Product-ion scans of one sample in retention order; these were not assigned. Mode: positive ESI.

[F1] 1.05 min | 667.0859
Product m/z:
455.985 478.007 540.010 541.017 622.031 623.021 624.023
Relative:
2 4 11 3 100 11 4

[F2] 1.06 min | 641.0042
Product m/z:
307.221 353.998 374.997 478.944 503.039 535.044 540.003 601.975 602.011 622.064
Relative:
26 30 38 33 51 30 38 53 100 26

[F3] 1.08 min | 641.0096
Product m/z:
226.090 306.988 353.053 376.427 402.103 476.012 503.522 602.017 624.119 631.012
Relative:
15 15 20 25 18 16 15 100 22 20

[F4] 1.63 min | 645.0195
Product m/z:
229.033 306.953 377.093 390.899 498.833 523.216 552.975 558.061 603.141 640.962
Relative:
74 80 83 91 76 94 100 82 82 77

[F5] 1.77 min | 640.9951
Product m/z:
107.043 202.108 272.704 457.868 459.760 540.997 551.092 602.029 603.042 622.035
Relative:
18 20 14 13 13 20 14 100 12 17

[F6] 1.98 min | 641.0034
Product m/z:
168.009 229.879 302.202 390.824 453.025 555.091 562.006 602.021 637.876 641.009
Relative:
22 20 22 20 31 26 25 100 30 45

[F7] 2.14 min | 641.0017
Product m/z:
214.140 459.973 518.016 594.152 602.026 602.106 603.013 603.100 604.018 641.002
Relative:
24 17 15 19 100 23 22 15 15 33

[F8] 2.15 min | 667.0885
Product m/z:
477.997 539.963 540.011 558.024 622.027 623.015 623.100 623.997 624.030 624.079
Relative:
3 5 10 2 100 16 7 2 3 3

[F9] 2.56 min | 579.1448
Product m/z:
116.053 226.053 249.121 300.146 301.012 301.075 302.005 302.078 313.085 363.115
Relative:
14 24 10 11 16 100 11 30 10 11

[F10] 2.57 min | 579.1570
Product m/z:
166.063 209.087 212.991 226.035 245.012 260.048 301.073 302.078 303.105 324.092
Relative:
16 16 20 16 20 14 100 24 17 16

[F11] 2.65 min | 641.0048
Product m/z:
285.096 335.116 383.161 518.018 540.014 561.259 565.263 597.011 602.017 603.025
Relative:
12 13 15 16 14 14 12 12 100 16

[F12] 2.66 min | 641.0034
Product m/z:
251.100 327.110 419.099 473.017 502.943 535.099 541.162 582.009 602.024 641.001
Relative:
15 14 17 14 15 19 16 27 100 23

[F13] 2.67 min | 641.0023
Product m/z:
162.076 347.114 425.217 428.075 492.038 509.231 518.031 582.024 602.024 603.009
Relative:
14 15 16 19 14 14 14 17 100 15

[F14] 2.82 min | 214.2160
Product m/z:
100.113 120.005 163.999 178.014 182.011 196.029 196.208 198.030 200.016 214.213
Relative:
12 18 100 15 99 30 20 11 11 15

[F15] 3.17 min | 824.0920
Product m/z:
153.022 203.068 204.077 314.960 423.089 644.011 651.727 677.563 739.205 820.189
Relative:
11 100 8 12 9 82 11 11 9 8

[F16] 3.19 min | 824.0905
Product m/z:
199.055 203.069 207.097 277.159 486.965 539.510 607.240 619.211 644.018 732.229
Relative:
15 100 13 10 11 11 11 11 55 11

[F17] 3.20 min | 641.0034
Product m/z:
249.138 359.060 382.228 433.997 459.984 466.169 596.191 602.029 637.337 641.010
Relative:
19 18 17 18 18 20 19 100 19 21

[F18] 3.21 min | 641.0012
Product m/z:
168.060 181.138 213.122 237.133 359.096 365.118 411.070 538.016 602.021 603.027
Relative:
17 13 15 13 19 12 14 14 100 30

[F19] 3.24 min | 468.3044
Product m/z:
169.990 266.155 285.988 297.104 342.155 342.984 394.997 403.154 422.055 468.310
Relative:
17 10 10 10 11 10 13 14 10 100

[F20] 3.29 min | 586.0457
Product m/z:
115.040 159.116 257.088 333.085 352.986 392.071 393.974 509.114 558.018 586.040
Relative:
19 20 14 18 16 20 15 15 100 23

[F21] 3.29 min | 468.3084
Product m/z:
204.102 261.111 274.976 275.134 281.157 325.123 358.970 369.087 372.043 468.311
Relative:
10 11 9 9 7 8 7 10 7 100

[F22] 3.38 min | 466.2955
Product m/z:
175.115 180.081 202.044 223.996 246.082 290.078 331.131 431.121 447.081 466.296
Relative:
10 10 11 11 11 11 10 10 10 100

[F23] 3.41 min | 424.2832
Product m/z:
151.079 201.059 239.143 275.122 282.082 284.055 328.978 363.037 390.206 424.286
Relative:
17 15 14 18 19 14 14 18 17 100

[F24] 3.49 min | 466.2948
Product m/z:
119.067 131.085 163.077 203.115 204.993 245.131 359.686 385.124 409.237 466.296
Relative:
4 4 4 4 4 4 4 4 4 100

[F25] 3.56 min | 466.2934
Product m/z:
149.059 184.091 215.093 301.973 307.047 363.022 403.296 422.274 450.310 466.294
Relative:
5 4 6 4 5 4 4 6 5 100

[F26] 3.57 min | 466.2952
Product m/z:
151.002 167.075 203.100 312.256 318.180 333.145 345.023 390.346 423.003 466.293
Relative:
11 14 11 11 11 12 12 14 11 100

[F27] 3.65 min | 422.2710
Product m/z:
164.999 175.112 177.076 217.183 221.986 237.068 281.122 332.042 388.154 422.273
Relative:
14 9 11 9 9 9 9 9 10 100

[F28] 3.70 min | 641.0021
Product m/z:
194.018 288.100 373.967 519.991 582.021 602.020 603.036 604.040 637.290 640.996
Relative:
15 15 14 23 16 100 29 22 14 23

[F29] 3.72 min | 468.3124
Product m/z:
96.097 140.077 179.105 197.134 206.128 224.052 225.187 386.253 466.301 468.307
Relative:
14 15 12 12 16 19 14 17 58 100

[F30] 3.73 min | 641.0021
Product m/z:
211.142 256.902 266.072 294.092 368.229 370.807 582.143 583.145 602.020 622.254
Relative:
28 32 30 28 32 27 32 37 100 27

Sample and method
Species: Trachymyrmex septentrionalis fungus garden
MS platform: maXis
Preparation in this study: Fungus gardens extracted with dichloromethane:methanol 2:1; UltiMate 3000 UPLC, Kinetex C18 1.7 um 50x2.1 mm column, maXis Q-TOF, ESI positive.
Study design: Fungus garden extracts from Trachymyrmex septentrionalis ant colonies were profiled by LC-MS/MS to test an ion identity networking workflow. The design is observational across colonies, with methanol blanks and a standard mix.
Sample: method: reverse phase C18, ESI positive, maXis Q-TOF; latitude and longitude as deposited: 34.58 N, 78.45 W; material: fungus garden; extract: dichloromethane-methanol 2:1
Study: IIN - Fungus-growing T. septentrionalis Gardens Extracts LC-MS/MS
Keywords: Trachymyrmex septentrionalis, Fungus-growing ants
